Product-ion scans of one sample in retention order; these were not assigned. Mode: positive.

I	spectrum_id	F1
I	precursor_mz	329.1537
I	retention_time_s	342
91.055; 11 / 105.034; 28 / 119.049; 38 / 119.078; 6
135.113; 6 / 144.082; 6 / 149.060; 100 / 150.064; 6
163.075; 46 / 164.080; 9 / 165.083; 6 / 167.033; 6
177.134; 5 / 191.154; 5 / 215.142; 6 / 219.218; 6
220.211; 6 / 227.056; 6 / 231.170; 6 / 245.261; 7
274.094; 6 / 275.195; 6 / 280.148; 7 / 291.201; 6
293.305; 6 / 294.215; 10 / 295.227; 11 / 311.269; 6
END

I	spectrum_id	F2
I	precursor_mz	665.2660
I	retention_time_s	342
109.101; 4 / 133.099; 5 / 158.070; 4 / 169.018; 5
183.176; 4 / 211.055; 4 / 241.122; 5 / 271.074; 4
325.180; 4 / 337.050; 5 / 337.104; 53 / 338.111; 18
339.108; 5 / 351.119; 100 / 352.124; 36 / 368.160; 4
398.206; 5 / 415.718; 4 / 482.293; 4 / 490.216; 4
517.158; 4 / 562.255; 4 / 576.231; 4 / 636.766; 5
663.390; 7
END

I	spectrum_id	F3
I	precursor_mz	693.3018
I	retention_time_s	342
99.080; 5 / 175.008; 5 / 185.094; 5 / 185.994; 6
205.104; 5 / 215.145; 5 / 233.061; 5 / 328.188; 5
337.111; 8 / 345.177; 5 / 349.153; 5 / 351.119; 69
351.206; 8 / 352.123; 27 / 355.280; 5 / 362.209; 5
365.136; 100 / 366.140; 20 / 367.138; 6 / 373.258; 7
383.115; 5 / 401.227; 5 / 453.247; 6 / 586.664; 7
600.811; 5 / 654.428; 5 / 665.307; 5 / 689.388; 6
END

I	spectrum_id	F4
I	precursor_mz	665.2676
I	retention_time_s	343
149.877; 4 / 152.076; 4 / 153.925; 4 / 195.114; 4
306.704; 5 / 335.140; 4 / 337.105; 81 / 338.108; 19
338.406; 4 / 351.120; 100 / 352.125; 27 / 353.195; 5
355.212; 4 / 391.163; 4 / 457.175; 4 / 496.230; 5
END

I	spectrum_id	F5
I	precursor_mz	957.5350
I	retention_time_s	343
95.086; 8 / 107.085; 11 / 127.039; 16 / 135.118; 17
145.049; 16 / 145.110; 5 / 149.106; 6 / 171.138; 5
231.179; 5 / 245.069; 5 / 263.078; 7 / 279.200; 6
305.195; 6 / 309.204; 8 / 315.180; 7 / 327.214; 19
333.189; 89 / 334.194; 9 / 335.196; 7 / 345.234; 22
445.241; 100 / 446.244; 31 / 447.252; 8 / 473.264; 7
509.024; 6 / 675.351; 5 / 701.719; 5 / 777.421; 6
END

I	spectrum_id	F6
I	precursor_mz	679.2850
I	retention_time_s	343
105.070; 5 / 125.100; 6 / 131.083; 6 / 167.084; 6
210.063; 6 / 267.140; 5 / 291.096; 6 / 297.203; 10
330.392; 5 / 337.105; 53 / 338.113; 11 / 338.198; 6
339.103; 7 / 351.120; 94 / 352.124; 22 / 359.192; 5
365.135; 100 / 365.273; 5 / 366.140; 22 / 368.148; 7
371.207; 5 / 382.162; 7 / 463.283; 5 / 498.833; 5
528.762; 6 / 532.086; 5 / 543.466; 5 / 677.435; 6
END

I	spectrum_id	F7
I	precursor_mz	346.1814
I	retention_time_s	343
91.052; 12 / 97.105; 8 / 105.034; 25 / 106.036; 18
119.050; 22 / 143.086; 6 / 149.061; 57 / 150.060; 13
155.105; 6 / 161.038; 6 / 163.074; 100 / 163.146; 7
164.079; 22 / 187.129; 8 / 195.128; 7 / 209.067; 11
211.151; 8 / 218.124; 7 / 223.068; 6 / 245.074; 6
262.246; 6 / 270.132; 7 / 283.305; 6 / 287.093; 6
291.289; 6 / 303.194; 6 / 314.248; 7 / 328.332; 6
END

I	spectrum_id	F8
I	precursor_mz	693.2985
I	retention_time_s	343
109.099; 9 / 127.076; 9 / 145.103; 9 / 157.104; 9
161.097; 9 / 165.098; 10 / 185.094; 9 / 191.113; 9
211.076; 9 / 227.176; 11 / 231.101; 13 / 243.105; 11
251.188; 9 / 333.217; 9 / 337.106; 19 / 346.716; 9
349.164; 10 / 351.120; 100 / 352.126; 22 / 365.136; 59
366.141; 55 / 381.233; 14 / 411.222; 11 / 413.689; 10
506.300; 9 / 634.500; 10 / 690.398; 11 / 691.385; 10
END

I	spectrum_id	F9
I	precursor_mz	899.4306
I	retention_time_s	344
119.088; 45 / 128.059; 47 / 141.070; 71 / 145.097; 71
149.004; 45 / 157.106; 55 / 167.086; 76 / 173.100; 45
183.120; 80 / 192.151; 45 / 199.147; 49 / 210.143; 51
211.113; 45 / 277.198; 95 / 292.002; 45 / 315.225; 45
337.225; 47 / 354.115; 47 / 365.270; 53 / 435.253; 45
473.932; 49 / 539.263; 49 / 659.288; 64 / 691.632; 49
818.382; 87 / 839.349; 45 / 895.433; 100 / 897.517; 56
END

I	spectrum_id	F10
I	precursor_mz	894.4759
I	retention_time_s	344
93.071; 57 / 109.107; 29 / 119.086; 40 / 143.091; 28
174.138; 25 / 183.136; 29 / 187.113; 26 / 195.116; 61
197.123; 25 / 221.136; 28 / 229.125; 25 / 235.114; 26
249.165; 45 / 277.197; 44 / 278.198; 25 / 279.998; 25
337.196; 27 / 338.216; 28 / 406.229; 29 / 419.207; 30
457.257; 39 / 517.272; 37 / 539.258; 33 / 577.295; 33
597.389; 25 / 719.315; 36 / 817.388; 100 / 818.381; 42
END

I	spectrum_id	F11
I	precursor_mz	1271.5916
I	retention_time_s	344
145.096; 27 / 171.116; 35 / 191.147; 26 / 207.114; 60
221.142; 27 / 227.150; 28 / 233.130; 32 / 234.115; 28
271.152; 26 / 311.188; 27 / 409.259; 40 / 469.281; 41
649.325; 27 / 710.371; 28 / 791.352; 41 / 971.427; 50
972.417; 26 / 972.474; 27 / 1031.437; 46 / 1091.461; 40
1092.469; 26 / 1093.489; 30 / 1151.496; 100 / 1152.501; 29
1211.510; 92 / 1212.578; 30 / 1267.567; 33 / 1268.590; 36
END

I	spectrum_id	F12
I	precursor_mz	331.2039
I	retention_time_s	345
105.034; 20 / 106.875; 5 / 137.128; 5 / 149.060; 100
150.062; 13 / 151.064; 5 / 155.104; 4 / 261.229; 4
268.181; 4 / 288.121; 4 / 298.236; 4 / 313.267; 9
END

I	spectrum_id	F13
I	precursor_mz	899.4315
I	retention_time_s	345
95.086; 55 / 118.074; 76 / 131.085; 53 / 143.085; 58
147.088; 55 / 153.065; 49 / 168.091; 45 / 197.141; 47
207.105; 47 / 210.135; 45 / 221.165; 45 / 229.170; 47
277.190; 56 / 310.211; 45 / 338.240; 53 / 351.225; 47
365.167; 47 / 389.238; 47 / 539.257; 55 / 583.264; 51
599.285; 65 / 659.293; 55 / 660.316; 78 / 818.397; 53
820.375; 51 / 849.339; 56 / 895.443; 100 / 897.827; 49
END

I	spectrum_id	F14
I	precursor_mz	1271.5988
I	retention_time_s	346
167.087; 32 / 243.117; 32 / 332.180; 37 / 345.210; 33
355.250; 32 / 405.056; 32 / 410.260; 53 / 436.090; 33
487.272; 39 / 529.310; 45 / 574.273; 41 / 851.392; 64
852.401; 41 / 912.425; 45 / 971.439; 35 / 972.478; 39
995.428; 43 / 1031.442; 40 / 1091.460; 39 / 1092.453; 80
1093.451; 43 / 1151.475; 68 / 1152.494; 77 / 1153.493; 44
1211.506; 100 / 1212.507; 39 / 1267.549; 52 / 1268.582; 35
END

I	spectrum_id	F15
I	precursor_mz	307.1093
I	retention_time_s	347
105.030; 10 / 107.084; 10 / 135.080; 10 / 151.109; 7
153.090; 16 / 155.103; 8 / 163.076; 49 / 164.080; 11
165.092; 26 / 165.137; 5 / 175.115; 5 / 177.127; 8
179.106; 23 / 180.110; 9 / 181.123; 6 / 184.104; 7
190.155; 6 / 192.113; 6 / 193.123; 8 / 193.197; 5
227.182; 7 / 245.191; 17 / 263.200; 28 / 272.716; 5
274.195; 5 / 291.195; 100 / 292.195; 33 / 305.209; 6
END

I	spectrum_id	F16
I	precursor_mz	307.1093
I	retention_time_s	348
95.010; 5 / 105.033; 34 / 106.037; 5 / 109.030; 8
117.004; 5 / 118.080; 6 / 135.083; 6 / 149.133; 5
153.091; 14 / 163.075; 100 / 164.077; 15 / 165.089; 14
171.103; 14 / 179.108; 9 / 193.122; 5 / 205.127; 5
213.155; 5 / 213.178; 5 / 216.983; 5 / 263.198; 7
267.163; 5 / 273.185; 8 / 281.177; 5 / 291.119; 7
291.195; 39 / 291.275; 5 / 292.198; 6 / 305.176; 5
END

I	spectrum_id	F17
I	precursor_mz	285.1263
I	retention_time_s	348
98.985; 5 / 100.086; 7 / 105.034; 60 / 106.037; 5
123.122; 7 / 137.129; 7 / 141.164; 7 / 145.072; 6
155.054; 7 / 163.076; 100 / 164.077; 11 / 176.983; 8
205.201; 8 / 210.193; 6 / 215.031; 6 / 217.199; 9
225.047; 7 / 241.205; 7 / 243.238; 7 / 248.247; 7
251.196; 8 / 253.117; 5 / 265.210; 5 / 269.149; 6
269.202; 9 / 271.230; 6 / 283.261; 7
END

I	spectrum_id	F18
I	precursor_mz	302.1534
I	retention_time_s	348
105.033; 21 / 106.035; 9 / 155.067; 4 / 163.075; 100
164.079; 10 / 205.044; 4
END

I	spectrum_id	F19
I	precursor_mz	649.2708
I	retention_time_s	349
110.106; 5 / 121.063; 5 / 162.070; 5 / 162.105; 6
183.066; 4 / 187.111; 5 / 254.194; 4 / 267.166; 4
293.213; 10 / 333.171; 4 / 336.226; 4 / 337.104; 100
338.104; 21 / 339.105; 4 / 355.662; 4 / 365.134; 65
366.141; 26 / 387.111; 4 / 461.095; 4 / 470.199; 4
511.687; 5 / 530.702; 4
END

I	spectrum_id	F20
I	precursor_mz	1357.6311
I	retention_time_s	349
91.061; 38 / 157.099; 43 / 167.090; 68 / 298.157; 37
355.175; 38 / 389.317; 37 / 495.294; 46 / 496.292; 37
621.099; 37 / 878.405; 37 / 998.465; 42 / 1057.421; 38
1057.477; 51 / 1058.480; 48 / 1117.493; 38 / 1118.474; 69
1177.487; 69 / 1179.505; 52 / 1237.525; 100 / 1238.525; 58
1239.535; 58 / 1297.535; 100 / 1298.527; 89 / 1298.576; 97
1299.558; 68 / 1301.537; 40 / 1353.616; 49 / 1354.688; 40
END

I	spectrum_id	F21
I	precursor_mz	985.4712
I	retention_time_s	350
93.038; 47 / 105.066; 57 / 119.080; 47 / 133.103; 47
135.076; 49 / 142.936; 45 / 143.086; 47 / 145.100; 60
157.119; 47 / 169.099; 51 / 182.104; 62 / 183.114; 85
205.098; 68 / 235.149; 53 / 238.176; 53 / 243.139; 53
275.178; 74 / 363.232; 100 / 505.247; 57 / 565.272; 55
625.309; 72 / 723.347; 55 / 746.343; 85 / 786.175; 47
805.382; 55 / 865.340; 47 / 981.483; 58 / 982.466; 64
END

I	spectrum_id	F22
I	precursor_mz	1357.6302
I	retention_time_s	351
105.076; 26 / 145.099; 42 / 221.126; 24 / 275.138; 23
318.226; 25 / 344.181; 26 / 383.910; 24 / 393.187; 23
477.278; 25 / 555.299; 24 / 675.354; 25 / 736.373; 25
997.441; 34 / 1057.467; 33 / 1058.458; 26 / 1118.454; 56
1119.491; 28 / 1177.498; 53 / 1178.497; 60 / 1181.563; 24
1237.515; 77 / 1238.534; 52 / 1239.545; 41 / 1240.521; 25
1297.563; 61 / 1298.548; 100 / 1299.544; 51 / 1353.618; 51
END

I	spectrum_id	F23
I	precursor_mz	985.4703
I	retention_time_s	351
117.069; 88 / 151.040; 52 / 157.064; 50 / 169.092; 52
177.028; 54 / 181.105; 90 / 183.119; 94 / 189.101; 54
211.145; 69 / 221.136; 63 / 303.206; 98 / 363.236; 69
445.230; 100 / 459.262; 71 / 472.137; 54 / 505.253; 62
672.457; 58 / 685.319; 88 / 771.968; 54 / 791.279; 56
817.388; 58 / 865.369; 52 / 887.378; 52 / 974.323; 67
981.471; 92 / 982.493; 77 / 983.440; 58 / 983.485; 54
END

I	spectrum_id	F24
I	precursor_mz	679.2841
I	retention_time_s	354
317.178; 4 / 335.189; 8 / 337.105; 100 / 337.198; 4
338.107; 20 / 365.135; 41 / 366.139; 16 / 677.337; 9
END

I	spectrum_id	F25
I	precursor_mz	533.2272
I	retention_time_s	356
105.035; 18 / 163.075; 8 / 267.062; 4 / 309.107; 5
327.140; 4 / 341.067; 4 / 362.126; 100 / 363.128; 16
364.123; 4 / 451.179; 4 / 503.137; 22 / 504.143; 8
531.362; 13
END

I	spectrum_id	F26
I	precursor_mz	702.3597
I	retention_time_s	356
105.034; 16 / 163.075; 46 / 164.079; 5 / 343.153; 20
344.160; 11 / 365.135; 100 / 699.445; 8
END

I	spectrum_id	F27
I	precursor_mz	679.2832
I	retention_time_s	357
141.109; 6 / 333.192; 4 / 337.104; 100 / 338.106; 15
339.108; 8 / 365.136; 56 / 366.137; 19
END

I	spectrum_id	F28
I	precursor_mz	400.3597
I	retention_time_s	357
95.088; 23 / 119.085; 27 / 127.038; 30 / 132.098; 28
145.096; 22 / 163.066; 23 / 237.223; 32 / 245.118; 23
284.163; 24 / 329.194; 22 / 340.318; 26 / 341.279; 100
342.274; 35 / 365.217; 24 / 366.337; 19 / 397.279; 22
END

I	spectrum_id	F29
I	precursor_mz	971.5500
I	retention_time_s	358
97.029; 10 / 101.025; 9 / 127.038; 27 / 128.046; 6
131.092; 7 / 145.048; 16 / 153.127; 14 / 161.119; 7
197.187; 10 / 215.191; 7 / 245.065; 17 / 297.176; 7
315.177; 7 / 323.220; 18 / 331.112; 10 / 333.191; 100
334.191; 9 / 341.232; 24 / 343.237; 8 / 347.208; 8
359.238; 17 / 360.244; 11 / 443.220; 9 / 445.242; 10
459.257; 93 / 460.262; 35 / 791.439; 7 / 792.438; 7
END

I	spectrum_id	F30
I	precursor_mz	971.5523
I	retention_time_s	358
111.114; 5 / 127.039; 19 / 128.042; 6 / 135.115; 6
145.051; 11 / 171.132; 11 / 189.151; 5 / 197.189; 11
245.065; 9 / 315.177; 5 / 323.226; 6 / 333.190; 85
334.194; 17 / 335.199; 6 / 341.231; 11 / 342.235; 7
347.213; 6 / 355.154; 6 / 359.245; 12 / 441.248; 8
445.249; 5 / 459.258; 100 / 460.261; 29 / 461.275; 6
462.263; 4 / 477.275; 5 / 519.344; 5 / 791.446; 5
END

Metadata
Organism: Homo sapiens
MS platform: maXis
This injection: material: skin swab
Study: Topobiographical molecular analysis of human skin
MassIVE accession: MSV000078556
